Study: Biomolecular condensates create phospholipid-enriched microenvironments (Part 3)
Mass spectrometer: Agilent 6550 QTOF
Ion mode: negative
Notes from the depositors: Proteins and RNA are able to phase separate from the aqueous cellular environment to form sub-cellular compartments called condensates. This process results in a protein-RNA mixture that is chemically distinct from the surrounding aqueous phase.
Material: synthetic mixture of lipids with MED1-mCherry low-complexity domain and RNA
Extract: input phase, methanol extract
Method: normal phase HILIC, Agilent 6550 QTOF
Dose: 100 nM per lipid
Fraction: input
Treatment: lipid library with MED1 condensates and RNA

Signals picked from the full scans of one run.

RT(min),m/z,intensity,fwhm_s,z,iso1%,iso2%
21.44,234.158,1.9e4,9,-,-,-
21.45,356.007,2.4e4,90,-,-,-
21.68,76.970,2.1e4,125,-,-,-
21.98,473.034,1.8e4,11,-,-,-
22.05,289.274,2.3e4,9,-,-,-
22.23,247.940,1.7e4,9,-,-,-
22.66,68.996,1.1e4,5,-,-,-
22.71,236.142,1.2e4,10,-,-,-
22.73,288.950,1.4e4,26,-,-,-
22.73,667.832,1.2e4,11,-,-,-
22.78,365.930,2.2e4,87,-,-,-
22.78,512.910,1.1e4,9,-,-,-
22.79,341.002,1.3e4,20,-,-,-
22.84,383.904,1.5e4,25,-,-,-
22.84,306.961,1.2e4,6,-,-,-
22.86,361.898,1.8e4,46,-,-,-
22.86,378.943,1.4e4,31,-,-,-
22.88,363.933,2.1e4,66,-,-,-
22.89,247.940,1.8e4,49,-,-,-
22.89,248.938,1.6e4,38,-,-,-
22.91,271.940,3.3e4,163,-,-,-
22.91,294.890,1.7e4,49,-,-,-
22.91,500.887,1.5e4,34,-,-,-
22.91,346.935,1.4e4,8,-,-,-
22.93,273.937,3.1e4,157,-,-,-
22.93,396.919,2.9e4,102,-,-,-
22.93,198.955,2.9e4,303,-,-,-
22.93,396.867,2.8e4,126,-,-,-
22.93,602.869,2.2e4,58,-,-,-
22.93,293.891,2.1e4,96,-,-,-
22.94,497.898,3.5e4,96,-,-,-
22.94,362.895,3.5e4,131,-,-,-
22.94,301.932,3.2e4,148,-,-,-
22.94,543.850,3.0e4,95,-,-,-
22.94,274.934,2.7e4,133,-,-,-
22.94,586.859,2.6e4,75,-,-,-
22.94,453.892,1.9e4,56,-,-,-
22.94,407.940,1.7e4,44,-,-,-
22.94,376.909,1.6e4,24,-,-,-
22.96,454.888,3.6e4,132,1,37,-
22.96,408.937,3.4e4,123,-,-,-
22.96,691.830,3.1e4,97,-,-,-
22.96,315.948,2.3e4,133,-,-,-
22.96,648.822,1.9e4,59,-,-,-
22.96,406.902,1.7e4,47,-,-,-
22.96,796.802,1.7e4,37,-,-,-
22.96,690.833,1.5e4,34,-,-,-
22.98,692.828,3.6e4,97,1,56,-
22.98,290.948,3.5e4,176,-,-,-
22.98,453.998,3.2e4,162,-,-,-
22.98,590.852,2.5e4,81,-,-,-
22.98,666.831,2.5e4,70,-,-,-
22.99,234.923,3.1e4,183,-,-,-
22.99,320.118,2.7e4,140,-,-,-
22.99,381.977,1.6e4,26,-,-,-
22.99,366.927,1.6e4,39,-,-,-
23.01,482.886,3.5e4,118,-,-,-
23.01,561.860,2.5e4,82,-,-,-
23.01,424.912,2.4e4,85,-,-,-
23.01,601.871,1.7e4,38,-,-,-
23.01,423.916,1.6e4,34,-,-,-
23.01,795.804,1.6e4,38,-,-,-
23.01,188.972,1.5e4,26,-,-,-
23.01,211.134,1.4e4,22,-,-,-
23.02,212.971,3.2e4,302,-,-,-
23.02,378.913,2.6e4,81,-,-,-
23.02,260.956,2.3e4,90,-,-,-
23.02,665.834,2.1e4,60,-,-,-
23.04,275.935,1.6e4,53,-,-,-
23.04,187.974,1.6e4,53,-,-,-
23.06,232.979,2.5e4,93,-,-,-
23.06,330.919,2.3e4,91,-,-,-
23.06,174.956,2.2e4,127,-,-,-
23.06,488.052,1.8e4,75,-,-,-
23.07,346.935,1.6e4,6,-,-,-
23.11,253.144,1.6e4,33,-,-,-
23.12,137.992,1.7e4,34,-,-,-
23.14,486.053,1.7e4,70,-,-,-
23.14,136.992,1.5e4,38,-,-,-
23.16,156.003,2.5e4,248,-,-,-
23.19,303.929,2.1e4,96,-,-,-
23.19,123.012,2.0e4,124,-,-,-
23.19,419.174,1.6e4,16,-,-,-
23.22,275.165,1.6e4,44,-,-,-
23.24,313.055,1.9e4,33,-,-,-
23.34,303.192,2.4e4,8,-,-,-
23.57,233.080,3.5e4,126,-,-,-
23.59,303.187,2.6e4,22,-,-,-
23.65,261.109,2.8e4,143,-,-,-
23.77,303.183,2.5e4,4,-,-,-
23.93,612.208,2.2e4,87,-,-,-
23.95,271.940,1.6e4,10,-,-,-
24.02,137.992,1.7e4,104,-,-,-
24.23,261.074,1.4e4,25,-,-,-
24.27,145.039,2.1e4,64,-,-,-
24.36,226.988,1.4e4,28,-,-,-
24.41,167.019,1.1e4,6,-,-,-
24.51,247.094,3.6e4,104,-,-,-
24.51,265.144,1.3e4,22,-,-,-
24.60,262.068,2.3e4,109,-,-,-
24.60,289.269,1.6e4,8,-,-,-
24.63,373.008,1.4e4,84,-,-,-
24.65,294.091,2.2e4,89,-,-,-
24.91,226.990,1.3e4,68,-,-,-
24.94,612.208,1.3e4,11,-,-,-
25.08,145.040,1.3e4,12,-,-,-
25.23,120.977,1.3e4,33,-,-,-
25.31,391.007,1.1e4,30,-,-,-
25.34,335.047,2.5e4,99,-,-,-
25.34,152.007,1.8e4,106,-,-,-
25.34,167.019,1.4e4,64,-,-,-
25.39,134.993,1.1e4,27,-,-,-
25.44,349.063,1.8e4,50,-,-,-
25.47,285.986,9.0e3,17,-,-,-
25.47,123.012,8.3e3,18,-,-,-
25.49,179.000,2.8e4,63,-,-,-
25.51,145.038,8.9e3,35,-,-,-
25.51,156.998,7.5e3,5,-,-,-
25.54,387.022,7.7e3,15,-,-,-
25.57,327.081,3.3e4,153,-,-,-
25.59,164.985,3.3e4,67,-,-,-
25.59,314.068,6.8e3,20,-,-,-
25.61,163.988,1.7e4,46,-,-,-
25.62,663.134,8.1e3,16,-,-,-
25.62,312.970,6.3e3,11,-,-,-
25.64,641.153,9.7e3,23,-,-,-
25.64,406.025,5.9e3,23,-,-,-
25.64,685.115,5.2e3,8,-,-,-
25.66,178.004,1.6e4,42,-,-,-
25.66,130.994,8.2e3,10,-,-,-
25.67,649.119,5.0e3,8,-,-,-
25.69,405.024,2.1e4,80,-,-,-
25.69,627.137,7.8e3,16,-,-,-
25.69,182.965,5.8e3,12,-,-,-
25.70,294.983,7.0e3,11,-,-,-
25.70,326.029,4.7e3,19,-,-,-
25.72,619.171,9.2e3,23,-,-,-
25.72,253.999,6.5e3,21,-,-,-
25.72,165.019,5.3e3,9,-,-,-
25.72,299.004,3.8e3,12,-,-,-
25.72,370.991,3.6e3,8,-,-,-
25.74,605.155,8.7e3,27,-,-,-
25.74,210.988,8.3e3,24,-,-,-
25.74,254.994,7.1e3,25,-,-,-
25.74,339.018,6.6e3,21,-,-,-
25.74,270.001,4.4e3,7,-,-,-
25.75,252.998,2.0e4,29,-,-,-
25.75,225.003,7.7e3,28,-,-,-
25.75,209.992,7.3e3,23,-,-,-
25.75,322.006,3.7e3,9,-,-,-
25.77,204.943,4.4e3,13,-,-,-
25.79,297.006,1.9e4,23,1,21,-
25.79,224.007,6.4e3,22,-,-,-
25.79,679.108,5.3e3,14,-,-,-
25.79,277.999,5.1e3,15,-,-,-
25.79,278.996,4.3e3,16,-,-,-
25.79,352.030,3.8e3,14,-,-,-
25.79,229.082,3.1e3,6,-,-,-
25.80,208.992,2.0e4,36,-,-,-
25.80,354.031,1.4e4,20,-,-,-
25.80,295.011,1.2e4,22,-,-,-
25.80,353.033,9.7e3,20,-,-,-
25.80,251.007,7.6e3,21,-,-,-
25.80,127.002,6.7e3,30,-,-,-
25.80,336.022,3.5e3,11,-,-,-
25.82,267.014,3.3e4,21,-,-,-
25.82,296.009,2.0e4,24,-,-,-
25.82,223.009,1.9e4,33,-,-,-
25.82,309.027,1.8e4,19,-,-,-
25.82,252.003,1.7e4,24,-,-,-
25.82,222.011,1.5e4,33,-,-,-
25.82,207.995,1.4e4,35,-,-,-
25.82,355.028,1.2e4,19,-,-,-
25.82,269.005,7.4e3,17,-,-,-
25.82,308.035,6.0e3,11,-,-,-
25.82,278.034,5.4e3,10,-,-,-
25.82,293.013,5.1e3,8,-,-,-
25.82,207.045,3.7e3,8,-,-,-
25.82,405.163,3.5e3,8,-,-,-
25.84,310.024,3.5e4,22,-,-,-
25.84,266.017,2.8e4,20,-,-,-
25.84,268.013,7.2e3,21,-,-,-
25.84,294.015,4.8e3,8,-,-,-
25.85,172.030,6.8e3,38,-,-,-
25.85,207.000,5.4e3,21,-,-,-
25.85,209.027,4.8e3,15,-,-,-
25.85,665.093,4.8e3,12,-,-,-
25.85,463.181,4.2e3,14,-,-,-
25.85,228.205,3.9e3,16,-,-,-
25.85,321.005,3.5e3,12,-,-,-
25.87,311.021,2.7e4,21,1,22,-
25.87,235.041,1.2e4,16,-,-,-
25.87,671.141,3.4e3,8,-,-,-
25.87,211.060,2.8e3,7,-,-,-
25.89,233.043,2.4e4,21,-,-,-
25.89,158.940,6.4e3,21,-,-,-
25.89,717.064,3.5e3,10,-,-,-
25.89,102.006,3.2e3,12,-,-,-
25.90,179.013,9.0e3,10,-,-,-
25.90,192.991,6.6e3,17,-,-,-
25.90,255.196,4.4e3,12,-,-,-
25.90,981.018,4.1e3,16,-,-,-
25.90,755.021,3.1e3,5,-,-,-
25.92,695.082,7.6e3,16,-,-,-
25.92,388.979,7.1e3,11,-,-,-
25.92,178.013,5.8e3,9,-,-,-
25.92,413.206,5.6e3,9,-,-,-
25.92,106.023,3.8e3,9,-,-,-
25.92,987.173,2.8e3,5,-,-,-
25.94,356.171,5.3e3,20,-,-,-
25.94,484.203,3.8e3,10,-,-,-
25.94,205.049,3.7e3,9,-,-,-
25.94,177.055,3.4e3,13,-,-,-
25.95,42.002,1.9e4,60,-,-,-
25.95,236.041,1.2e4,11,-,-,-
25.95,191.035,1.2e4,14,-,-,-
25.95,277.050,6.8e3,10,-,-,-
25.95,733.038,4.8e3,10,-,-,-
25.95,257.103,4.2e3,9,-,-,-
25.95,719.023,4.2e3,11,-,-,-
25.95,245.083,3.6e3,4,-,-,-
25.97,164.042,1.4e4,46,-,-,-
25.97,61.017,1.3e4,116,-,-,-
25.97,107.018,5.9e3,23,-,-,-
25.97,346.169,3.9e3,12,-,-,-
25.97,133.032,3.6e3,8,-,-,-
25.99,103.024,2.2e4,18,-,-,-
25.99,152.013,5.3e3,7,-,-,-
25.99,440.990,4.3e3,15,-,-,-
25.99,443.189,3.9e3,8,-,-,-
26.00,179.071,1.6e4,142,-,-,-
26.00,395.243,1.0e4,24,-,-,-
26.00,281.158,1.0e4,12,-,-,-
26.00,436.980,8.8e3,14,-,-,-
26.00,351.180,8.0e3,25,-,-,-
26.00,198.041,7.5e3,11,-,-,-
26.00,285.170,7.5e3,41,-,-,-
26.00,267.122,7.0e3,17,-,-,-
26.00,226.147,5.9e3,23,-,-,-
26.00,266.112,5.5e3,13,-,-,-
26.00,341.162,5.4e3,18,-,-,-
26.00,313.165,5.1e3,17,-,-,-
26.00,214.050,4.8e3,13,-,-,-
26.00,161.046,4.3e3,16,-,-,-
26.00,438.981,4.2e3,11,-,-,-
26.00,221.081,3.7e3,9,-,-,-
26.00,770.997,3.7e3,8,-,-,-
26.02,381.011,2.8e4,6,-,-,-
26.02,404.951,1.9e4,5,-,-,-
26.02,369.192,1.8e4,27,-,-,-
26.02,237.147,1.8e4,173,-,-,-
26.02,252.133,1.7e4,174,-,-,-
26.02,235.096,1.6e4,10,-,-,-
26.02,265.180,1.5e4,155,-,-,-
26.02,229.012,1.5e4,5,-,-,-
26.02,418.031,1.5e4,9,-,-,-
26.02,194.090,1.5e4,186,-,-,-
26.02,142.976,1.4e4,3,-,-,-
26.02,325.166,1.4e4,109,-,-,-
26.02,228.135,1.4e4,4,-,-,-
26.02,407.153,1.2e4,4,-,-,-
26.02,151.076,1.2e4,87,-,-,-
26.02,339.181,1.1e4,81,-,-,-
26.02,655.420,1.1e4,16,1,50,-
26.02,367.176,1.1e4,21,-,-,-
26.02,297.170,1.1e4,95,-,-,-
26.02,235.133,1.0e4,61,-,-,-
26.02,368.215,8.7e3,52,-,-,-
26.02,249.113,8.7e3,23,-,-,-
26.02,254.147,8.6e3,32,-,-,-
26.02,341.196,8.3e3,14,-,-,-
26.02,271.032,7.8e3,12,-,-,-
26.02,168.029,7.8e3,26,-,-,-
26.02,327.181,7.7e3,16,-,-,-
26.02,283.118,7.7e3,25,-,-,-
26.02,368.997,7.6e3,5,-,-,-
26.02,166.062,7.4e3,17,-,-,-
26.02,209.082,7.4e3,38,-,-,-
26.02,299.149,7.3e3,26,-,-,-
26.02,213.113,7.3e3,17,-,-,-
26.02,183.004,6.9e3,24,-,-,-
26.02,225.079,6.6e3,26,-,-,-
26.02,165.092,5.9e3,18,-,-,-
26.02,136.016,5.9e3,18,-,-,-
26.02,353.195,5.8e3,17,-,-,-
26.02,213.076,5.6e3,18,-,-,-
26.02,383.010,5.2e3,5,-,-,-
26.02,92.996,4.8e3,11,-,-,-
26.02,145.096,4.6e3,5,-,-,-
26.02,280.161,4.4e3,11,-,-,-
26.02,284.158,4.0e3,11,-,-,-
26.02,169.087,3.8e3,12,-,-,-
26.02,308.159,3.7e3,10,-,-,-
26.02,269.212,3.7e3,9,-,-,-
26.02,221.118,3.4e3,9,-,-,-
26.02,159.028,3.3e3,6,-,-,-
26.04,131.071,1.4e4,175,-,-,-
26.04,167.071,1.3e4,109,-,-,-
26.04,249.185,9.8e3,98,-,-,-
26.04,345.053,9.5e3,11,-,-,-
26.04,279.160,9.3e3,88,-,-,-
26.04,325.196,9.3e3,68,-,-,-
26.04,236.104,8.0e3,26,-,-,-
26.04,270.142,7.7e3,32,-,-,-
26.04,266.149,7.5e3,23,-,-,-
26.04,749.013,6.7e3,5,-,-,-
26.04,282.106,5.9e3,21,-,-,-
26.04,735.001,5.9e3,4,-,-,-
26.04,397.187,5.7e3,17,-,-,-
26.04,169.050,5.5e3,27,-,-,-
26.04,137.025,5.4e3,23,-,-,-
26.04,89.024,5.0e3,14,-,-,-
26.04,127.042,5.0e3,15,-,-,-
26.04,267.159,4.9e3,19,-,-,-
26.04,102.064,4.2e3,20,-,-,-
26.05,673.100,1.8e4,12,-,-,-
26.05,399.200,1.7e4,174,-,-,-
26.05,429.211,1.5e4,162,-,-,-
26.05,416.199,1.3e4,69,-,-,-
26.05,115.040,1.0e4,66,-,-,-
26.05,347.167,9.9e3,49,-,-,-
26.05,100.012,9.7e3,49,-,-,-
26.05,345.151,9.4e3,50,-,-,-
26.05,398.202,9.4e3,17,-,-,-
26.05,365.035,9.4e3,27,-,-,-
26.05,211.098,8.5e3,45,-,-,-
26.05,428.213,8.3e3,37,-,-,-
26.05,304.116,7.7e3,20,-,-,-
26.05,295.180,7.3e3,41,-,-,-
26.05,267.087,6.3e3,29,-,-,-
26.07,659.086,1.9e4,17,-,-,-
26.07,208.142,1.6e4,193,-,-,-
26.07,351.022,1.6e4,38,-,-,-
26.07,163.040,1.2e4,112,-,-,-
26.07,649.158,9.7e3,17,-,-,-
26.07,276.168,9.2e3,82,-,-,-
26.07,213.149,6.7e3,30,-,-,-
26.09,635.144,2.8e4,30,1,27,-
26.09,117.056,1.4e4,14,-,-,-
26.09,309.034,9.9e3,4,-,-,-
26.09,987.173,7.5e3,8,-,-,-
26.09,139.998,6.0e3,40,-,-,-
26.10,349.057,1.6e4,148,-,-,-
26.10,973.157,1.0e4,22,-,-,-
26.10,178.018,5.5e3,6,-,-,-
26.12,192.031,2.7e4,45,-,-,-
26.12,643.111,2.4e4,47,1,27,-
26.12,295.156,1.2e4,145,-,-,-
26.12,308.998,9.2e3,26,-,-,-
26.12,55.018,9.1e3,60,-,-,-
26.12,295.009,7.3e3,8,-,-,-
26.12,949.217,7.2e3,19,-,-,-
26.12,227.163,6.5e3,36,-,-,-
26.14,657.126,1.6e4,30,-,-,-
26.14,289.218,8.5e3,19,-,-,-
26.14,951.175,7.4e3,20,-,-,-
26.15,226.991,1.2e4,25,-,-,-
26.15,132.036,1.1e4,64,-,-,-
26.15,383.206,9.7e3,79,-,-,-
26.15,158.940,7.8e3,35,-,-,-
26.17,115.076,1.2e4,85,-,-,-
26.17,332.041,1.0e4,56,-,-,-
26.17,333.037,7.0e3,15,-,-,-
26.17,351.119,6.0e3,10,-,-,-
26.17,408.992,5.8e3,30,-,-,-
26.18,145.042,1.8e4,7,-,-,-
26.18,622.132,1.3e4,78,-,-,-
26.18,209.154,1.1e4,91,-,-,-
26.18,251.015,6.9e3,21,-,-,-
26.18,243.152,6.5e3,34,-,-,-
26.20,294.984,1.0e4,123,-,-,-
26.20,208.032,8.6e3,41,-,-,-
26.20,269.005,5.7e3,17,-,-,-
26.20,387.020,5.5e3,10,-,-,-
26.22,259.110,6.3e3,14,-,-,-
26.22,348.057,6.2e3,12,-,-,-
26.22,407.090,6.0e3,7,-,-,-
26.23,296.009,1.3e4,123,-,-,-
26.23,147.030,8.5e3,69,-,-,-
26.23,113.989,8.5e3,44,-,-,-
26.23,281.038,7.9e3,10,-,-,-
26.23,971.199,7.7e3,21,-,-,-
26.23,173.081,6.1e3,32,-,-,-
26.25,235.161,1.2e4,114,-,-,-
26.25,155.071,1.0e4,99,-,-,-
26.25,165.020,8.5e3,21,-,-,-
26.25,102.006,8.5e3,41,-,-,-
26.25,103.039,7.7e3,28,-,-,-
26.25,320.058,5.7e3,12,-,-,-
26.27,162.043,8.8e3,53,-,-,-
26.27,115.004,7.5e3,47,-,-,-
26.27,280.042,7.3e3,23,-,-,-
26.27,254.995,7.2e3,29,-,-,-
26.28,309.036,8.8e3,9,-,-,-
26.28,203.946,6.0e3,17,-,-,-
26.30,159.066,1.5e4,170,-,-,-
26.30,197.023,1.0e4,63,-,-,-
26.30,936.204,8.0e3,37,-,-,-
26.30,249.035,7.9e3,22,-,-,-
26.30,295.011,7.7e3,11,-,-,-
